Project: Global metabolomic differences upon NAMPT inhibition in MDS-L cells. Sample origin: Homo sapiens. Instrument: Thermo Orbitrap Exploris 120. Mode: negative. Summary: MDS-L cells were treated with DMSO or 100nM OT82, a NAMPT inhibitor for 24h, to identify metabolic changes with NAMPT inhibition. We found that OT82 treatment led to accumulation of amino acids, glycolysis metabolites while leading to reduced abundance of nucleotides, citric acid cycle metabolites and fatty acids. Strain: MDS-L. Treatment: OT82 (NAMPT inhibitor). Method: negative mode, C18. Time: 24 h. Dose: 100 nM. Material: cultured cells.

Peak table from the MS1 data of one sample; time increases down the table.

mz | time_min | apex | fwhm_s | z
462.257 | 2.08 | 2.2e5 | 2 | -
189.092 | 2.08 | 2.1e5 | 3 | -
193.087 | 2.08 | 1.6e5 | 3 | -
812.545 | 2.08 | 1.4e5 | 12 | -
337.238 | 2.08 | 1.3e5 | 1 | -
387.287 | 2.08 | 8.2e4 | 2 | -
237.150 | 2.08 | 8.0e4 | 3 | -
365.088 | 2.08 | 7.9e4 | 2 | -
787.532 | 2.08 | 7.1e4 | 9 | -
289.087 | 2.08 | 6.5e4 | 1 | -
339.181 | 2.08 | 6.2e4 | 9 | -
385.223 | 2.08 | 6.1e4 | 5 | -
483.184 | 2.08 | 5.8e4 | 2 | -
734.554 | 2.08 | 5.7e4 | 8 | -
732.482 | 2.08 | 5.5e4 | 5 | -
349.091 | 2.08 | 4.8e4 | 2 | -
201.906 | 2.08 | 4.1e4 | 2 | -
177.092 | 2.08 | 1.4e5 | 4 | -
585.328 | 2.08 | 8.4e4 | 1 | -
168.989 | 2.08 | 5.1e4 | 5 | -
535.275 | 2.08 | 4.6e4 | 2 | -
414.296 | 2.08 | 3.9e4 | 1 | -
422.328 | 2.09 | 2.3e5 | 8 | 1
408.269 | 2.09 | 1.1e5 | 5 | -
375.257 | 2.09 | 1.0e5 | 8 | -
197.118 | 2.09 | 9.2e4 | 3 | -
315.254 | 2.09 | 8.2e4 | 4 | -
373.223 | 2.09 | 6.8e4 | 4 | -
148.907 | 2.09 | 6.2e4 | 8 | -
319.176 | 2.09 | 5.3e4 | 2 | -
438.350 | 2.09 | 5.1e4 | 2 | -
131.035 | 2.09 | 4.2e4 | 2 | -
229.145 | 2.09 | 2.7e5 | 2 | -
93.021 | 2.09 | 1.5e5 | 35 | -
811.532 | 2.09 | 1.0e5 | 13 | -
837.548 | 2.09 | 1.0e5 | 8 | -
325.202 | 2.09 | 8.2e4 | 4 | -
445.186 | 2.09 | 7.9e4 | 2 | -
826.560 | 2.09 | 7.2e4 | 11 | -
99.009 | 2.09 | 7.1e4 | 3 | -
251.165 | 2.09 | 5.4e4 | 5 | -
343.231 | 2.09 | 4.6e4 | 3 | -
117.020 | 2.09 | 4.5e4 | 5 | -
80.002 | 2.09 | 4.2e4 | 2 | -
417.322 | 2.09 | 4.1e4 | 2 | -
723.517 | 2.10 | 3.3e5 | 16 | -
760.513 | 2.10 | 2.7e5 | 11 | -
357.247 | 2.10 | 2.4e5 | 13 | -
838.560 | 2.10 | 1.6e5 | 11 | -
136.863 | 2.10 | 1.5e5 | 2 | -
767.543 | 2.10 | 1.4e5 | 10 | -
377.201 | 2.10 | 1.3e5 | 2 | -
478.390 | 2.10 | 1.2e5 | 9 | -
357.228 | 2.10 | 9.8e4 | 4 | -
842.590 | 2.10 | 9.7e4 | 14 | -
437.347 | 2.10 | 2.7e5 | 8 | -
212.075 | 2.10 | 2.4e5 | 1 | -
283.191 | 2.10 | 1.7e5 | 4 | -
332.174 | 2.10 | 1.4e5 | 1 | -
136.991 | 2.10 | 1.2e5 | 1 | -
462.759 | 2.10 | 7.7e4 | 4 | -
259.137 | 2.10 | 7.0e4 | 1 | -
355.212 | 2.10 | 5.6e4 | 5 | -
163.040 | 2.10 | 5.1e4 | 3 | -
612.385 | 2.10 | 4.9e4 | 1 | -
134.035 | 2.10 | 4.6e4 | 2 | -
297.171 | 2.10 | 4.1e4 | 3 | -
311.117 | 2.10 | 2.5e5 | 13 | -
187.061 | 2.10 | 6.5e4 | 3 | -
289.129 | 2.10 | 4.2e4 | 4 | -
412.299 | 2.11 | 1.5e5 | 10 | -
817.579 | 2.11 | 1.1e5 | 8 | -
864.572 | 2.11 | 1.0e5 | 15 | -
163.077 | 2.11 | 1.0e5 | 2 | -
97.066 | 2.11 | 7.8e4 | 8 | -
345.155 | 2.11 | 7.0e4 | 5 | -
510.263 | 2.11 | 5.2e4 | 1 | -
191.108 | 2.11 | 2.5e5 | 3 | -
287.186 | 2.11 | 2.0e5 | 2 | -
195.139 | 2.11 | 1.3e5 | 2 | -
180.067 | 2.11 | 1.1e5 | 4 | -
229.108 | 2.11 | 7.2e4 | 11 | -
759.566 | 2.11 | 6.8e4 | 10 | -
489.270 | 2.11 | 5.7e4 | 2 | -
217.108 | 2.11 | 5.4e4 | 5 | -
251.060 | 2.12 | 2.1e5 | 3 | -
746.513 | 2.12 | 1.6e5 | 13 | -
778.560 | 2.12 | 7.3e4 | 2 | -
369.051 | 2.12 | 6.7e4 | 1 | -
841.579 | 2.12 | 1.5e5 | 10 | -
203.108 | 2.12 | 1.4e5 | 4 | -
146.035 | 2.12 | 1.0e5 | 31 | -
160.038 | 2.12 | 7.2e4 | 3 | -
301.202 | 2.12 | 6.1e4 | 6 | -
468.234 | 2.12 | 5.2e4 | 3 | -
399.239 | 2.12 | 4.8e4 | 2 | -
426.315 | 2.13 | 2.3e5 | 8 | 1
436.283 | 2.13 | 1.4e5 | 2 | -
720.498 | 2.13 | 7.7e4 | 6 | 1
297.244 | 2.13 | 6.1e4 | 5 | -
